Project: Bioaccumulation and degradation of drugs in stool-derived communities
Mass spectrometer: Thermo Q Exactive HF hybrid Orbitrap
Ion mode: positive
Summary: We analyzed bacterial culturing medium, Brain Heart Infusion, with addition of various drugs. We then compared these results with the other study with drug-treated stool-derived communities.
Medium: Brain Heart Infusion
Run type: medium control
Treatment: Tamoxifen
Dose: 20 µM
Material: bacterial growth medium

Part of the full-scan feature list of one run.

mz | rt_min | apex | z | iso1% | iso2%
191.0663 | 2.97 | 7.8e5 | - | - | -
220.0927 | 2.97 | 7.4e5 | - | - | -
298.1818 | 2.97 | 6.3e5 | - | - | -
146.6140 | 2.97 | 6.0e5 | - | - | -
213.1346 | 2.97 | 5.9e5 | - | - | -
690.3676 | 2.97 | 3.8e5 | - | - | -
257.2336 | 2.98 | 3.8e6 | 1 | 11 | -
247.6579 | 2.98 | 2.9e6 | - | - | -
213.0982 | 2.98 | 2.8e6 | - | - | -
494.3087 | 2.98 | 2.7e6 | 1 | 23 | -
231.6227 | 2.98 | 1.3e6 | - | - | -
112.0758 | 2.98 | 1.2e6 | - | - | -
611.3044 | 2.98 | 9.5e5 | 2 | 78 | -
633.3452 | 2.98 | 5.7e5 | - | - | -
207.6266 | 2.98 | 5.6e5 | - | - | -
229.6761 | 2.98 | 5.5e5 | - | - | -
61.5384 | 2.98 | 4.9e5 | - | - | -
61.5393 | 2.98 | 4.0e5 | - | - | -
478.2515 | 2.98 | 3.9e5 | - | - | -
289.1870 | 2.99 | 3.5e6 | - | - | -
257.1243 | 2.99 | 2.3e6 | - | - | -
391.2011 | 2.99 | 1.9e6 | - | - | -
533.2747 | 2.99 | 1.4e6 | - | - | -
558.3245 | 2.99 | 1.1e6 | - | - | -
609.2983 | 2.99 | 6.9e5 | - | - | -
321.1405 | 2.99 | 3.5e6 | - | - | -
391.1460 | 2.99 | 2.6e6 | - | - | -
262.1035 | 2.99 | 1.7e6 | - | - | -
285.1194 | 2.99 | 1.4e6 | - | - | -
314.1460 | 2.99 | 1.2e6 | - | - | -
260.0531 | 2.99 | 1.2e6 | - | - | -
347.2038 | 2.99 | 1.1e6 | - | - | -
447.2563 | 2.99 | 1.1e6 | - | - | -
257.1789 | 2.99 | 1.0e6 | - | - | -
695.3415 | 2.99 | 9.4e5 | - | - | -
402.2343 | 2.99 | 7.5e5 | - | - | -
493.1776 | 2.99 | 6.8e5 | - | - | -
64.0326 | 2.99 | 6.5e5 | - | - | -
461.2716 | 2.99 | 5.3e5 | - | - | -
99.0919 | 2.99 | 5.3e5 | - | - | -
120.6073 | 2.99 | 5.3e5 | - | - | -
443.2610 | 2.99 | 5.1e5 | - | - | -
467.2910 | 2.99 | 4.5e5 | - | - | -
347.1926 | 3.00 | 3.5e6 | - | - | -
319.1976 | 3.00 | 2.5e6 | 1 | 14 | -
318.1296 | 3.00 | 2.3e6 | - | - | -
375.1988 | 3.00 | 1.6e6 | - | - | -
522.7646 | 3.00 | 1.5e6 | 2 | 58 | -
222.6556 | 3.00 | 1.5e6 | - | - | -
219.1339 | 3.00 | 1.4e6 | - | - | -
416.2254 | 3.00 | 1.2e6 | - | - | -
657.3283 | 3.00 | 1.1e6 | 2 | 85 | -
534.2524 | 3.00 | 8.3e5 | - | - | -
439.5895 | 3.00 | 7.0e5 | - | - | -
267.1566 | 3.00 | 6.3e5 | - | - | -
249.0717 | 3.00 | 6.2e5 | - | - | -
353.1749 | 3.00 | 5.5e5 | - | - | -
418.2293 | 3.00 | 5.3e5 | - | - | -
406.1571 | 3.00 | 5.1e5 | - | - | -
384.2061 | 3.00 | 4.7e5 | - | - | -
258.1745 | 3.00 | 4.5e5 | - | - | -
458.2360 | 3.00 | 4.3e5 | - | - | -
287.1484 | 3.00 | 4.3e5 | - | - | -
64.0884 | 3.00 | 3.3e5 | - | - | -
208.6526 | 3.01 | 3.4e6 | 2 | 18 | -
266.1786 | 3.01 | 3.3e6 | 2 | 23 | -
251.1665 | 3.01 | 2.2e6 | 2 | 22 | -
319.1613 | 3.01 | 1.9e6 | - | - | -
194.6496 | 3.01 | 1.6e6 | 2 | 18 | -
388.2918 | 3.01 | 1.5e6 | 1 | 26 | -
416.2979 | 3.01 | 1.2e6 | 1 | 28 | -
473.2722 | 3.01 | 1.2e6 | - | - | -
221.0769 | 3.01 | 1.2e6 | - | - | -
489.2668 | 3.01 | 1.1e6 | - | - | -
662.3175 | 3.01 | 1.0e6 | 2 | 115 | -
578.7962 | 3.01 | 8.0e5 | 2 | 89 | -
226.0822 | 3.01 | 7.4e5 | - | - | -
322.1545 | 3.01 | 7.3e5 | - | - | -
376.1461 | 3.01 | 6.2e5 | - | - | -
225.6449 | 3.01 | 4.9e5 | - | - | -
291.1742 | 3.01 | 4.9e5 | - | - | -
340.1977 | 3.01 | 3.7e5 | - | - | -
327.2210 | 3.01 | 3.7e5 | - | - | -
405.7453 | 3.01 | 3.5e5 | - | - | -
311.6873 | 3.01 | 3.4e5 | - | - | -
270.1197 | 3.01 | 3.1e6 | 1 | 10 | -
333.1881 | 3.01 | 2.0e6 | - | - | -
294.1480 | 3.01 | 1.5e6 | - | - | -
244.1714 | 3.01 | 8.8e5 | 1 | 22 | -
429.2461 | 3.01 | 5.3e5 | - | - | -
287.2442 | 3.01 | 5.1e5 | - | - | -
445.3133 | 3.01 | 4.6e5 | - | - | -
80.0499 | 3.01 | 4.5e5 | - | - | -
256.6447 | 3.01 | 4.2e5 | - | - | -
211.6417 | 3.01 | 3.2e5 | - | - | -
327.6822 | 3.02 | 4.6e6 | 2 | 30 | -
377.1304 | 3.02 | 3.6e6 | 1 | 14 | -
361.1830 | 3.02 | 1.7e6 | - | - | -
338.5129 | 3.02 | 1.6e6 | 3 | 75 | -
649.8192 | 3.02 | 1.3e6 | 2 | 73 | -
467.7407 | 3.02 | 1.1e6 | 2 | 44 | -
163.1077 | 3.02 | 1.1e6 | - | - | -
346.2086 | 3.02 | 1.0e6 | - | - | -
523.7528 | 3.02 | 1.0e6 | 2 | 60 | -
215.6479 | 3.02 | 9.9e5 | - | - | -
230.1681 | 3.02 | 7.9e5 | - | - | -
405.2102 | 3.02 | 7.6e5 | 1 | 42 | -
654.3577 | 3.02 | 7.6e5 | 1 | 34 | -
473.3447 | 3.02 | 7.4e5 | - | - | -
349.2075 | 3.02 | 6.3e5 | - | - | -
409.7348 | 3.02 | 5.9e5 | 2 | 45 | -
525.3147 | 3.02 | 5.9e5 | - | - | -
233.1245 | 3.02 | 5.4e5 | - | - | -
244.1237 | 3.02 | 5.3e5 | - | - | -
459.3290 | 3.02 | 4.1e5 | - | - | -
258.1448 | 3.02 | 3.5e5 | - | - | -
387.7125 | 3.03 | 2.5e6 | 2 | 39 | -
205.1184 | 3.03 | 1.5e6 | - | - | -
404.2270 | 3.03 | 1.3e6 | - | - | -
277.1506 | 3.03 | 1.2e6 | - | - | -
377.2031 | 3.03 | 1.1e6 | - | - | -
551.2309 | 3.03 | 9.6e5 | 1 | 25 | -
360.1988 | 3.03 | 7.3e5 | - | - | -
237.1758 | 3.03 | 5.9e5 | - | - | -
287.1772 | 3.03 | 5.7e5 | - | - | -
315.6879 | 3.03 | 5.2e5 | - | - | -
279.6772 | 3.03 | 4.9e5 | - | - | -
258.6788 | 3.03 | 4.5e5 | - | - | -
459.2559 | 3.03 | 4.4e5 | - | - | -
803.3769 | 3.03 | 3.9e5 | - | - | -
448.2398 | 3.03 | 3.7e5 | - | - | -
489.2244 | 3.03 | 3.6e5 | - | - | -
323.1999 | 3.03 | 3.5e5 | - | - | -
397.2559 | 3.03 | 4.5e6 | 1 | 19 | -
591.2937 | 3.03 | 3.9e6 | 2 | 63 | -
289.1619 | 3.03 | 3.6e6 | 1 | 13 | 24
199.1315 | 3.03 | 1.8e6 | 2 | 18 | -
201.6448 | 3.03 | 1.6e6 | 2 | 18 | -
325.1475 | 3.03 | 1.4e6 | 2 | 32 | -
376.2191 | 3.03 | 1.3e6 | - | - | -
187.6418 | 3.03 | 1.1e6 | - | - | -
271.1038 | 3.03 | 1.1e6 | - | - | -
213.2074 | 3.03 | 1.1e6 | - | - | -
332.1929 | 3.03 | 1.0e6 | - | - | -
526.7724 | 3.03 | 9.1e5 | 2 | 54 | -
414.2168 | 3.03 | 7.1e5 | 2 | 56 | -
402.2824 | 3.03 | 7.0e5 | - | - | -
383.2401 | 3.03 | 6.9e5 | - | - | -
618.3095 | 3.03 | 6.8e5 | - | - | -
252.1691 | 3.03 | 6.6e5 | - | - | -
489.1150 | 3.03 | 6.3e5 | - | - | -
363.1990 | 3.03 | 6.0e5 | - | - | -
273.1736 | 3.03 | 5.9e5 | - | - | -
408.2093 | 3.03 | 5.2e5 | - | - | -
294.6891 | 3.03 | 5.2e5 | - | - | -
287.6724 | 3.03 | 4.2e5 | - | - | -
433.2405 | 3.03 | 3.8e5 | - | - | -
287.6808 | 3.03 | 3.7e5 | - | - | -
542.7727 | 3.03 | 3.5e5 | - | - | -
206.1269 | 3.03 | 3.2e5 | - | - | -
321.2081 | 3.03 | 3.2e5 | - | - | -
404.2139 | 3.04 | 4.3e6 | 1 | 13 | -
290.1459 | 3.04 | 3.8e6 | - | - | -
518.2651 | 3.04 | 2.5e6 | 2 | 52 | -
295.1500 | 3.04 | 1.5e6 | 1 | 17 | -
335.1926 | 3.04 | 1.4e6 | - | - | -
374.2762 | 3.04 | 1.3e6 | 1 | 18 | -
380.2027 | 3.04 | 1.1e6 | - | - | -
252.1627 | 3.04 | 8.9e5 | - | - | -
432.2202 | 3.04 | 8.2e5 | - | - | -
237.1634 | 3.04 | 7.5e5 | - | - | -
391.1939 | 3.04 | 6.7e5 | - | - | -
319.1724 | 3.04 | 5.6e5 | - | - | -
366.2134 | 3.04 | 5.5e5 | - | - | -
390.2101 | 3.04 | 4.8e5 | - | - | -
418.2045 | 3.04 | 4.6e5 | - | - | -
294.6764 | 3.04 | 4.3e5 | - | - | -
307.2049 | 3.04 | 4.2e5 | - | - | -
265.6742 | 3.04 | 4.1e5 | - | - | -
292.1631 | 3.04 | 4.0e5 | - | - | -
298.6851 | 3.04 | 3.9e5 | - | - | -
238.1550 | 3.04 | 3.7e5 | - | - | -
517.3345 | 3.05 | 2.8e6 | 1 | 28 | -
362.2034 | 3.05 | 2.0e6 | - | - | -
266.1660 | 3.05 | 1.4e6 | 2 | 23 | -
363.1874 | 3.05 | 1.3e6 | 1 | 17 | -
410.2135 | 3.05 | 5.7e5 | - | - | -
623.2157 | 3.05 | 5.5e5 | - | - | -
272.6821 | 3.05 | 5.3e5 | - | - | -
309.6945 | 3.05 | 4.4e5 | - | - | -
146.1652 | 3.05 | 2.2e6 | 1 | 7 | -
390.1982 | 3.05 | 1.2e6 | - | - | -
173.1341 | 3.05 | 1.1e6 | - | - | -
391.1816 | 3.05 | 6.7e5 | - | - | -
238.1656 | 3.05 | 5.6e5 | - | - | -
401.2632 | 3.05 | 4.7e5 | 2 | 36 | -
419.2131 | 3.05 | 4.6e5 | - | - | -
551.1946 | 3.05 | 4.3e5 | - | - | -
388.7130 | 3.05 | 4.1e5 | - | - | -
389.2142 | 3.05 | 3.5e5 | - | - | -
349.1720 | 3.06 | 1.8e6 | - | - | -
259.6272 | 3.06 | 1.4e6 | 2 | 21 | -
401.8953 | 3.06 | 6.1e5 | 3 | 61 | -
377.1667 | 3.06 | 5.6e5 | - | - | -
308.1585 | 3.06 | 4.3e5 | - | - | -
518.2466 | 3.06 | 3.8e5 | - | - | -
291.1553 | 3.06 | 3.3e5 | - | - | -
491.7881 | 3.07 | 1.5e6 | 2 | 55 | -
328.1943 | 3.07 | 8.8e5 | 3 | 44 | -
200.6370 | 3.07 | 5.7e5 | - | - | -
300.1975 | 3.07 | 5.5e5 | 2 | 25 | -
587.3100 | 3.07 | 4.8e5 | 2 | 85 | -
301.6846 | 3.07 | 3.6e5 | - | - | -
515.2630 | 3.07 | 3.4e5 | - | - | -
475.7384 | 3.07 | 3.4e5 | - | - | -
243.1507 | 3.07 | 3.2e5 | - | - | -
420.7144 | 3.08 | 6.7e5 | 2 | 46 | -
156.5926 | 3.08 | 4.8e5 | - | - | -
373.1774 | 3.08 | 4.3e5 | - | - | -
484.7803 | 3.08 | 4.1e5 | 2 | 36 | -
151.0353 | 3.08 | 1.2e6 | 1 | 11 | 14
142.5895 | 3.08 | 6.6e5 | - | - | -
187.6292 | 3.09 | 7.8e5 | - | - | -
380.2170 | 3.09 | 6.5e5 | 2 | 51 | -
173.6261 | 3.09 | 4.6e5 | 2 | 20 | -
201.6323 | 3.09 | 4.4e5 | - | - | -
261.0371 | 3.09 | 4.3e5 | - | - | -
152.1106 | 3.10 | 9.7e5 | 2 | 12 | -
352.1175 | 3.10 | 9.5e5 | - | - | -
374.2513 | 3.10 | 3.4e5 | - | - | -
303.2140 | 3.11 | 2.7e6 | 1 | 11 | -
166.1137 | 3.11 | 1.4e6 | 2 | 13 | -
346.2450 | 3.11 | 6.3e5 | 1 | 14 | -
312.1779 | 3.11 | 5.4e5 | - | - | -
216.6319 | 3.11 | 4.2e5 | - | - | -
202.6345 | 3.11 | 4.2e5 | - | - | -
477.7725 | 3.11 | 4.0e5 | 2 | 41 | -
216.1399 | 3.11 | 3.6e5 | - | - | -
275.2079 | 3.11 | 3.5e6 | 1 | 13 | -
118.0653 | 3.11 | 1.4e6 | - | - | -
412.2303 | 3.11 | 4.7e5 | - | - | -
376.2555 | 3.11 | 3.4e5 | - | - | -
266.6581 | 3.12 | 1.2e6 | 2 | 24 | -
532.3093 | 3.12 | 5.5e5 | 1 | 22 | -
362.2399 | 3.12 | 3.8e5 | - | - | -
230.1432 | 3.12 | 3.4e5 | - | - | -
357.6934 | 3.13 | 8.0e5 | 2 | 42 | -
90.0553 | 3.15 | 3.3e6 | - | - | -
380.2351 | 3.15 | 6.2e5 | 2 | 59 | -
322.1748 | 3.15 | 5.0e5 | - | - | -
426.2229 | 3.16 | 1.9e6 | 2 | 41 | -
284.4844 | 3.16 | 3.8e5 | 3 | 57 | -
390.7042 | 3.17 | 2.2e6 | 2 | 42 | -
260.8053 | 3.17 | 4.8e5 | 3 | 47 | -
118.0653 | 3.19 | 1.8e6 | - | - | -
90.0553 | 3.20 | 3.4e6 | - | - | -
72.0813 | 3.20 | 2.1e6 | - | - | -
308.2179 | 3.21 | 3.8e5 | - | - | -
90.0553 | 3.25 | 3.6e6 | - | - | -
147.1685 | 3.25 | 5.0e5 | - | - | -
118.0653 | 3.27 | 2.0e6 | - | - | -
167.0128 | 3.27 | 7.5e5 | - | - | -
129.1387 | 3.27 | 4.6e5 | - | - | -
90.0553 | 3.28 | 3.4e6 | - | - | -
203.2230 | 3.28 | 4.2e5 | 1 | 15 | -
159.9692 | 3.30 | 6.0e5 | - | - | -
125.9864 | 3.31 | 9.8e5 | - | - | -
72.0813 | 3.32 | 2.0e6 | - | - | -
141.9586 | 3.32 | 1.5e6 | - | - | -
214.1015 | 3.32 | 3.2e5 | - | - | -
84.9601 | 3.32 | 3.2e5 | - | - | -
61.0402 | 3.34 | 8.9e5 | - | - | -
242.9826 | 3.35 | 4.0e5 | - | - | -
95.0495 | 3.36 | 6.0e5 | - | - | -
214.0801 | 3.36 | 3.4e5 | - | - | -
214.1001 | 3.37 | 4.0e5 | - | - | -
113.9639 | 3.38 | 4.6e5 | - | - | -
90.0553 | 3.40 | 3.5e6 | - | - | -
118.0653 | 3.40 | 2.3e6 | - | - | -
74.0969 | 3.40 | 1.5e6 | - | - | -
84.0812 | 3.40 | 6.8e5 | - | - | -
114.0916 | 3.41 | 1.3e6 | - | - | -
86.0604 | 3.41 | 9.8e5 | - | - | -
214.1012 | 3.42 | 4.3e5 | - | - | -
74.0605 | 3.43 | 5.1e5 | - | - | -
72.0813 | 3.44 | 2.2e6 | - | - | -
61.0402 | 3.45 | 1.2e6 | - | - | -
90.0917 | 3.46 | 3.5e5 | - | - | -
215.0163 | 3.47 | 3.5e5 | - | - | -
60.0450 | 3.48 | 1.4e6 | - | - | -
90.0553 | 3.49 | 3.6e6 | - | - | -
182.9852 | 3.49 | 3.1e6 | - | - | -
72.0813 | 3.49 | 1.9e6 | - | - | -
120.0809 | 3.49 | 1.1e6 | - | - | -
86.0968 | 3.50 | 4.4e6 | - | - | -
60.0450 | 3.50 | 1.6e6 | - | - | -
86.0604 | 3.50 | 8.4e5 | - | - | -
72.0814 | 3.50 | 1.9e6 | - | - | -
90.0553 | 3.53 | 3.5e6 | - | - | -
100.0760 | 3.53 | 1.1e6 | - | - | -
86.0604 | 3.53 | 7.4e5 | - | - | -
60.0449 | 3.57 | 1.7e6 | - | - | -
61.0402 | 3.57 | 1.4e6 | - | - | -
90.0553 | 3.60 | 3.5e6 | - | - | -
537.5356 | 3.61 | 4.2e5 | - | - | -
102.1280 | 3.64 | 1.1e6 | - | - | -
680.4805 | 3.64 | 3.4e5 | 1 | 42 | -
72.0813 | 3.67 | 1.9e6 | - | - | -
100.0760 | 3.67 | 1.1e6 | - | - | -
90.0553 | 3.73 | 3.3e6 | - | - | -
60.0449 | 3.73 | 2.2e6 | - | - | -
72.0813 | 3.73 | 1.9e6 | - | - | -
102.1280 | 3.74 | 1.3e6 | - | - | -
120.0809 | 3.75 | 1.0e6 | - | - | -
166.0974 | 3.78 | 4.6e5 | - | - | -
102.1280 | 3.79 | 1.2e6 | - | - | -
